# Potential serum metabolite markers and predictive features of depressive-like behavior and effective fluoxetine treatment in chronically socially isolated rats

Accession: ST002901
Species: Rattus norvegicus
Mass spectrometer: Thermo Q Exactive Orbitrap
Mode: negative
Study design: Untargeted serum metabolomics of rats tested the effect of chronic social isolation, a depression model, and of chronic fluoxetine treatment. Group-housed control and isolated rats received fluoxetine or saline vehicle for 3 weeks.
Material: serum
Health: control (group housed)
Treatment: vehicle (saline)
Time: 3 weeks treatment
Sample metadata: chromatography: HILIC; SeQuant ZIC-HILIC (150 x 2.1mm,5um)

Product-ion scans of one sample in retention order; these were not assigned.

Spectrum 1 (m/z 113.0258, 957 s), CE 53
51.2391 11
56.7421 16
58.9034 15
63.2734 14
68.6262 13
68.9958 100
71.8078 13
85.0303 17

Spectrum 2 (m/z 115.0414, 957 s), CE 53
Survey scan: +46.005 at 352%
51.4365 78
54.6357 74
55.9587 100
62.7795 79
72.7289 89
79.4824 88

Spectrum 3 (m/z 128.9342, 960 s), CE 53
56.7105 35
57.7700 42
58.7828 39
65.3397 39
69.2935 43
74.6453 39
75.5971 39
84.9438 100
113.4812 45
125.8011 49

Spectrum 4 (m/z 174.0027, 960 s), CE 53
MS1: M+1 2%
61.9882 100
62.3375 8
72.5922 9
89.6832 9
104.5495 10
145.8155 8

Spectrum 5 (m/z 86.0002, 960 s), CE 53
51.1156 64
56.2558 58
70.1989 73
79.4807 80
86.0002 100

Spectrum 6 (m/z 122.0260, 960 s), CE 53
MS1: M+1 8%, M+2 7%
51.0239 46
94.0310 100
99.4798 55
105.4011 54
122.0264 68

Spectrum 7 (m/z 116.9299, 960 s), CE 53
71.0505 26
73.0298 28
99.9269 100
116.9300 70

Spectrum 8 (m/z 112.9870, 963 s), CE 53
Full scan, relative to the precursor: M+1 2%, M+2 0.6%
53.9427 14
54.8239 12
68.9958 100
75.4956 13

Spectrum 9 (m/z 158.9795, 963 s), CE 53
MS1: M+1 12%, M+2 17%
56.0769 13
82.0281 14
88.0461 16
102.9897 89
130.9850 100

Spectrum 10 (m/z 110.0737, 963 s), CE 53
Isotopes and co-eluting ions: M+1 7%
63.9153 24
80.0386 54
81.0460 31
110.0738 100

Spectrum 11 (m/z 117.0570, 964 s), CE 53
53.5576 41
59.4130 40
99.9268 100

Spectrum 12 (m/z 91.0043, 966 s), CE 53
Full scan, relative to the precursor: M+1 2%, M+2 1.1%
51.3629 84
64.7847 100
82.7437 93

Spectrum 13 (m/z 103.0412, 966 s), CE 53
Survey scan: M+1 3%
54.9930 20
57.0345 43
59.0137 100
73.0298 30
103.0414 69

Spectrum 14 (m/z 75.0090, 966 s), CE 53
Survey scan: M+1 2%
50.9604 9
51.6282 10
52.0720 8
53.5407 8
59.9255 8
61.0896 9
61.7043 8
64.3568 8
67.9578 9
68.1881 9
69.2964 8
71.9250 8
73.2629 9
75.0091 100

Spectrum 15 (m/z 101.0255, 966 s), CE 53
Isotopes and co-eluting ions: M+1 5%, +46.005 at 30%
58.3985 50
58.9896 53
59.0137 57
101.0253 100

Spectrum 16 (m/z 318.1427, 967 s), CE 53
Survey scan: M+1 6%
93.0467 52
100.0574 48
154.0634 89
163.0745 100
304.3297 54

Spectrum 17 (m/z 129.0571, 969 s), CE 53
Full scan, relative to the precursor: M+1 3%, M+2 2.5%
58.5755 34
71.9112 43
72.0233 42
84.9437 100
92.1308 46

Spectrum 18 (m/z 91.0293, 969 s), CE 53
54.7673 30
59.1836 29
79.6804 31
85.4678 31
85.8293 30
91.0296 100

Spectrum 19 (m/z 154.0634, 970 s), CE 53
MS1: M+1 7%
56.0352 29
67.0303 31
93.0467 100
95.0535 37

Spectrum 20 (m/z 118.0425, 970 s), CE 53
71.0031 50
74.0248 100
113.0776 57

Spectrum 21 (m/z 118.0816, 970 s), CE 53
72.0091 43
74.0248 41
84.9894 33
91.9756 46
118.0817 100

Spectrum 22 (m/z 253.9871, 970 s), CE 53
59.0676 65
81.0465 100
90.9161 81
91.1193 78
91.9775 81
119.8482 72
153.0338 78
157.8648 80

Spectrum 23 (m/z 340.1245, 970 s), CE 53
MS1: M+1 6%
93.0466 83
100.0577 62
154.0631 86
163.0748 100
168.8791 32
241.9991 36
340.1246 48

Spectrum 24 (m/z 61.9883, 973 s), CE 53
61.9883 100

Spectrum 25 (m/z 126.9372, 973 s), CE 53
82.9467 100
87.0933 28
119.7513 30

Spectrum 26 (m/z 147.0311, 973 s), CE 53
61.9885 66
85.0556 66
87.0095 100
102.9497 83
147.0321 84

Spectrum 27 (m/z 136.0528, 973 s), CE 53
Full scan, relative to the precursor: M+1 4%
51.8900 62
90.9435 61
108.0582 63
113.6379 57
114.2646 61
118.0423 100
122.6601 59

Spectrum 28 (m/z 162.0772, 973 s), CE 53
65.9636 19
99.0543 100
99.0606 35
100.0577 24
154.8996 19

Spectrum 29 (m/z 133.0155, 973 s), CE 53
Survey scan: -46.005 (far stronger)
53.4675 57
58.8375 48
60.4963 66
71.0139 83
73.6810 60
115.0044 100
123.6378 55

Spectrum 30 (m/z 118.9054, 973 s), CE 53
51.8952 67
53.4777 83
75.6235 100
76.8513 81
102.1745 79
109.8794 87

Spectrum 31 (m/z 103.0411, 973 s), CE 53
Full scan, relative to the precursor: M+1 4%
50.1138 77
54.5668 77
59.0137 93
60.9416 71
61.1741 89
66.1064 92
72.6779 88
80.4023 100
85.6906 81
87.1074 89

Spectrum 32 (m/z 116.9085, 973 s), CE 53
73.0297 38
80.9204 28
99.9269 100

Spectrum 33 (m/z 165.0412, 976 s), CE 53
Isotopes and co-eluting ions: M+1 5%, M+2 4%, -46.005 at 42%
55.7090 47
55.9451 45
75.0089 100
113.2707 60
140.7367 50
146.6470 67
149.2327 48
158.4859 52
165.0420 69

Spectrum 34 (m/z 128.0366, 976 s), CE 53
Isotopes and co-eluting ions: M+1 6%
83.0923 50
91.9757 61
112.9865 54
128.0367 100

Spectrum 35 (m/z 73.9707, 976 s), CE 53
69.5097 67
72.0135 69
73.9707 100

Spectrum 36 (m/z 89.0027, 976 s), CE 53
71.0141 100
87.0093 63

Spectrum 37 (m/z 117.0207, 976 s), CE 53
71.0504 66
72.0641 44
73.0297 65
99.9269 100

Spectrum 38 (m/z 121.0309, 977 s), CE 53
60.8994 19
62.2065 19
63.1348 24
66.7456 21
92.2542 20
121.0309 100

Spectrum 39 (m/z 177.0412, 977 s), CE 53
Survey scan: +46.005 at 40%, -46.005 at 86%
75.0463 74
91.9733 100
130.8742 80
157.9800 81

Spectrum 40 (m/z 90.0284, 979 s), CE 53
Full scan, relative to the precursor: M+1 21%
53.5826 4
63.2193 5
64.1727 4
64.4120 4
76.6477 4
90.0285 100

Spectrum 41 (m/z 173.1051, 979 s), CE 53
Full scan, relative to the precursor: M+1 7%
131.0841 100
154.9487 9
165.0850 5
173.1059 8

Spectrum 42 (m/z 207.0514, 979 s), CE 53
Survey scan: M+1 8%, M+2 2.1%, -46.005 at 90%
57.3877 80
80.3913 83
94.5798 74
125.3920 100

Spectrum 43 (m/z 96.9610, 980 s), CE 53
55.9779 2
78.9594 7
79.9577 28
96.9611 100

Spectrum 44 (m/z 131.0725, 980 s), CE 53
58.0137 35
85.0664 51
106.0986 48
131.0726 100

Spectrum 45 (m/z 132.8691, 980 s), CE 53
53.3500 37
55.5699 35
61.9448 37
86.3563 43
105.0621 43
132.8695 100

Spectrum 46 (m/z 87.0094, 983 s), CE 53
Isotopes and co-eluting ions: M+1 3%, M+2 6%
52.8317 20
53.2024 23
54.1092 26
78.6068 25
79.3916 26
87.0095 100

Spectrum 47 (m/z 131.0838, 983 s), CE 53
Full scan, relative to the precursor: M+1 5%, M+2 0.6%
56.0240 6
85.0665 14
131.0838 100

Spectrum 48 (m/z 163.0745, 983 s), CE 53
58.9782 11
70.9908 13
72.0344 29
75.0131 19
78.0033 10
86.0460 16
100.0576 85
118.0815 13
145.0507 59
145.8305 12
163.0742 100

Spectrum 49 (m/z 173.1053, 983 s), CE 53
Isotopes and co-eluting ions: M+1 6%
61.9883 75
96.0152 7
131.0838 46
132.0877 100
135.9862 7

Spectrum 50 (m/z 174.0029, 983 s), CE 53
61.9883 78
131.0840 50
132.0878 100

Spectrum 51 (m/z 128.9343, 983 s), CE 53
51.4920 64
53.8469 60
61.1176 66
74.5665 80
91.9731 100

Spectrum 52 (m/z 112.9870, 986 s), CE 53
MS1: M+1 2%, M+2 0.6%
55.0104 22
58.0076 24
59.9388 22
60.0311 24
60.9012 23
62.9145 27
67.0664 25
68.9959 100
82.0571 20
93.8863 30
97.8988 22
103.8655 22
103.9713 27
111.0013 23

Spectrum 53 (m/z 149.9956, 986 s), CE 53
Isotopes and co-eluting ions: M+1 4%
60.3608 40
60.6698 46
60.9342 46
62.3827 53
64.5690 52
87.3422 40
89.5581 50
108.7998 50
109.4647 48
117.1627 48
117.3290 48
127.4991 48
149.9950 100

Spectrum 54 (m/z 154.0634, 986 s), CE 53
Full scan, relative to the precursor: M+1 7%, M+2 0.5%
56.2398 34
57.4078 31
91.9744 48
106.4573 35
114.0578 100
117.6663 40

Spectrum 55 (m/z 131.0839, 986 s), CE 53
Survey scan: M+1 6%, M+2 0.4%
54.2044 75
59.5598 98
65.1254 100
70.9306 83
72.2640 87
72.3958 83
91.5075 79
93.1421 86
118.4271 92

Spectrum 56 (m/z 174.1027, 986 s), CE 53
61.9883 5
131.0839 33
132.0877 100
157.0820 4

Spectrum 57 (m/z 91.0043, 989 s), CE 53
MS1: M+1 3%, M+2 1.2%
71.0753 93
83.6369 90
83.9700 78
85.2041 100

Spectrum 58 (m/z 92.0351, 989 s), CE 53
56.1656 8
74.4320 9
75.2911 10
82.5059 10
92.0354 100

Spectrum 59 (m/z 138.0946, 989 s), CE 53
80.9325 10
83.0410 12
91.9731 24
138.0946 100

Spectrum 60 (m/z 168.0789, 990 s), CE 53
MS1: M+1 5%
51.0285 9
72.0092 32
151.0524 49
168.0790 100
